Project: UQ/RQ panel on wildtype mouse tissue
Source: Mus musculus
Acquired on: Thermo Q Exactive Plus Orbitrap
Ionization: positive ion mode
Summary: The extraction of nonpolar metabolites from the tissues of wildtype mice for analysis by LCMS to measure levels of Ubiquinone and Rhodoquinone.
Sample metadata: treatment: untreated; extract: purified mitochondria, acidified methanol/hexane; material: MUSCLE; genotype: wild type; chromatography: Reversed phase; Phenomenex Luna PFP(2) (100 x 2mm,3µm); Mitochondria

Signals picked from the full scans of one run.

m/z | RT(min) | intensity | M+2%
765.512 | 4.34 | 1.7e4 | -
722.033 | 4.34 | 1.6e4 | -
626.391 | 4.34 | 1.5e4 | -
817.452 | 4.36 | 5.1e4 | -
626.501 | 4.36 | 5.0e4 | -
922.724 | 4.36 | 4.6e4 | -
604.526 | 4.36 | 4.1e4 | -
791.544 | 4.36 | 3.6e4 | -
799.613 | 4.36 | 3.5e4 | 104
906.670 | 4.36 | 3.0e4 | -
755.559 | 4.36 | 2.8e4 | -
847.610 | 4.36 | 2.6e4 | -
845.620 | 4.36 | 2.6e4 | -
928.730 | 4.36 | 2.5e4 | -
731.422 | 4.36 | 2.3e4 | -
683.438 | 4.36 | 2.3e4 | -
955.707 | 4.36 | 2.2e4 | -
861.499 | 4.36 | 2.1e4 | -
988.690 | 4.36 | 1.8e4 | -
805.612 | 4.36 | 1.5e4 | -
905.652 | 4.37 | 5.0e4 | -
631.470 | 4.37 | 4.2e4 | -
622.548 | 4.37 | 3.9e4 | -
606.531 | 4.37 | 3.8e4 | -
738.639 | 4.37 | 3.5e4 | -
892.694 | 4.37 | 3.1e4 | -
877.605 | 4.37 | 2.2e4 | -
973.709 | 4.37 | 2.0e4 | -
945.710 | 4.37 | 1.9e4 | -
854.585 | 4.37 | 1.9e4 | -
929.684 | 4.37 | 1.8e4 | -
613.365 | 4.37 | 1.8e4 | -
760.574 | 4.38 | 4.9e4 | -
735.534 | 4.38 | 4.4e4 | -
646.500 | 4.38 | 4.1e4 | -
743.595 | 4.38 | 3.5e4 | -
853.697 | 4.38 | 3.4e4 | -
729.570 | 4.38 | 2.7e4 | -
866.154 | 4.38 | 2.6e4 | -
954.717 | 4.38 | 2.2e4 | -
834.611 | 4.38 | 2.1e4 | -
930.705 | 4.38 | 2.1e4 | -
944.723 | 4.38 | 2.0e4 | -
651.427 | 4.38 | 2.0e4 | -
612.168 | 4.38 | 1.8e4 | -
637.559 | 4.38 | 1.7e4 | -
649.540 | 4.38 | 1.3e4 | -
659.520 | 4.39 | 4.8e4 | -
731.564 | 4.39 | 4.2e4 | -
670.534 | 4.39 | 4.0e4 | -
660.501 | 4.39 | 3.8e4 | -
609.413 | 4.39 | 2.5e4 | -
620.527 | 4.39 | 2.4e4 | -
933.700 | 4.39 | 2.3e4 | -
665.576 | 4.39 | 1.3e4 | -
702.414 | 4.40 | 3.8e4 | -
775.584 | 4.40 | 3.7e4 | -
699.566 | 4.40 | 3.5e4 | -
935.720 | 4.40 | 2.1e4 | -
951.687 | 4.40 | 1.8e4 | -
837.655 | 4.40 | 1.8e4 | -
625.555 | 4.40 | 1.3e4 | -
789.600 | 4.41 | 3.4e4 | -
746.588 | 4.41 | 2.8e4 | -
761.591 | 4.41 | 2.4e4 | -
805.599 | 4.41 | 2.1e4 | -
653.571 | 4.41 | 1.9e4 | -
826.687 | 4.42 | 5.2e4 | -
638.581 | 4.42 | 5.0e4 | -
922.706 | 4.42 | 4.9e4 | -
617.502 | 4.42 | 3.8e4 | -
698.559 | 4.42 | 3.7e4 | -
733.544 | 4.42 | 3.4e4 | -
866.697 | 4.42 | 3.3e4 | -
696.597 | 4.42 | 3.3e4 | -
641.478 | 4.42 | 3.0e4 | -
619.422 | 4.42 | 2.9e4 | -
937.741 | 4.42 | 2.4e4 | -
818.593 | 4.42 | 2.2e4 | -
683.545 | 4.43 | 4.8e4 | -
780.531 | 4.43 | 3.4e4 | -
797.659 | 4.43 | 3.0e4 | -
681.598 | 4.43 | 2.3e4 | -
781.663 | 4.43 | 2.2e4 | -
668.539 | 4.43 | 2.2e4 | -
795.668 | 4.43 | 2.1e4 | -
699.042 | 4.43 | 1.9e4 | -
734.065 | 4.43 | 1.4e4 | -
852.700 | 4.44 | 4.2e4 | -
701.557 | 4.44 | 4.0e4 | -
850.694 | 4.44 | 3.6e4 | -
842.660 | 4.44 | 3.3e4 | -
676.524 | 4.44 | 3.3e4 | -
855.653 | 4.44 | 3.0e4 | -
968.769 | 4.44 | 2.9e4 | -
774.431 | 4.44 | 2.9e4 | -
983.739 | 4.44 | 1.9e4 | -
954.743 | 4.44 | 1.7e4 | -
700.417 | 4.45 | 5.0e4 | -
753.491 | 4.45 | 4.3e4 | -
687.552 | 4.45 | 4.0e4 | -
793.532 | 4.45 | 3.3e4 | -
964.728 | 4.45 | 2.9e4 | -
655.377 | 4.45 | 2.8e4 | -
639.572 | 4.45 | 2.5e4 | -
847.597 | 4.45 | 2.4e4 | -
711.564 | 4.45 | 2.4e4 | -
939.727 | 4.45 | 2.3e4 | -
655.017 | 4.45 | 2.0e4 | -
957.717 | 4.45 | 1.9e4 | -
983.715 | 4.45 | 1.6e4 | -
690.038 | 4.45 | 1.4e4 | -
838.707 | 4.46 | 5.1e4 | -
714.577 | 4.46 | 2.4e4 | -
730.414 | 4.47 | 4.8e4 | -
600.459 | 4.47 | 4.6e4 | -
784.648 | 4.47 | 3.6e4 | -
632.995 | 4.47 | 1.9e4 | -
665.589 | 4.47 | 1.7e4 | -
692.614 | 4.48 | 4.0e4 | -
643.374 | 4.48 | 2.8e4 | -
722.623 | 4.49 | 5.0e4 | -
661.439 | 4.49 | 3.2e4 | -
772.489 | 4.49 | 2.6e4 | -
630.620 | 4.49 | 2.1e4 | -
631.556 | 4.50 | 5.0e4 | -
821.564 | 4.50 | 4.9e4 | -
734.570 | 4.50 | 4.7e4 | -
909.571 | 4.50 | 3.6e4 | -
713.060 | 4.50 | 1.5e4 | -
932.676 | 4.51 | 5.2e4 | -
733.405 | 4.51 | 4.8e4 | -
872.644 | 4.51 | 4.4e4 | -
704.511 | 4.51 | 2.2e4 | -
695.631 | 4.52 | 5.0e4 | -
763.542 | 4.52 | 4.8e4 | -
879.575 | 4.52 | 3.3e4 | -
718.620 | 4.52 | 2.8e4 | -
912.714 | 4.53 | 5.1e4 | -
853.733 | 4.53 | 5.0e4 | -
763.528 | 4.53 | 4.8e4 | -
667.525 | 4.53 | 4.5e4 | -
926.731 | 4.53 | 4.4e4 | -
790.605 | 4.53 | 4.4e4 | -
669.535 | 4.53 | 4.1e4 | -
671.561 | 4.53 | 4.0e4 | -
625.599 | 4.53 | 3.9e4 | -
990.735 | 4.53 | 3.6e4 | -
704.608 | 4.53 | 3.5e4 | -
985.758 | 4.53 | 3.3e4 | -
988.760 | 4.53 | 2.9e4 | -
677.594 | 4.53 | 2.6e4 | -
619.430 | 4.53 | 2.1e4 | -
686.187 | 4.53 | 1.8e4 | -
699.411 | 4.53 | 1.3e4 | -
966.763 | 4.54 | 5.2e4 | -
976.764 | 4.54 | 5.2e4 | -
885.698 | 4.54 | 5.1e4 | -
950.762 | 4.54 | 5.1e4 | -
974.753 | 4.54 | 5.1e4 | -
957.711 | 4.54 | 5.0e4 | -
996.798 | 4.54 | 5.0e4 | -
913.718 | 4.54 | 4.8e4 | -
945.738 | 4.54 | 4.7e4 | -
978.789 | 4.54 | 4.4e4 | -
980.796 | 4.54 | 4.1e4 | -
929.728 | 4.54 | 4.1e4 | -
854.711 | 4.54 | 3.8e4 | -
847.624 | 4.54 | 3.5e4 | -
649.586 | 4.54 | 3.5e4 | -
725.642 | 4.54 | 3.4e4 | -
620.541 | 4.54 | 3.0e4 | -
989.740 | 4.54 | 3.0e4 | -
977.739 | 4.54 | 2.9e4 | -
748.658 | 4.54 | 2.8e4 | -
670.405 | 4.54 | 2.8e4 | -
777.678 | 4.54 | 2.5e4 | -
748.537 | 4.54 | 2.3e4 | -
749.409 | 4.54 | 1.5e4 | -
666.602 | 4.55 | 5.0e4 | -
755.630 | 4.55 | 5.0e4 | -
884.701 | 4.55 | 4.8e4 | -
616.462 | 4.55 | 4.6e4 | -
668.614 | 4.55 | 4.4e4 | -
973.757 | 4.55 | 4.0e4 | -
723.643 | 4.55 | 2.9e4 | -
646.342 | 4.55 | 2.3e4 | -
765.682 | 4.56 | 4.6e4 | -
892.755 | 4.56 | 4.3e4 | -
720.642 | 4.56 | 3.0e4 | -
675.599 | 4.56 | 2.7e4 | -
733.419 | 4.56 | 2.3e4 | -
767.398 | 4.56 | 1.4e4 | -
674.600 | 4.57 | 3.6e4 | -
613.444 | 4.57 | 1.3e4 | -
757.471 | 4.57 | 1.3e4 | -
732.636 | 4.58 | 3.7e4 | -
811.687 | 4.59 | 5.0e4 | -
752.671 | 4.59 | 4.5e4 | -
753.513 | 4.59 | 4.3e4 | -
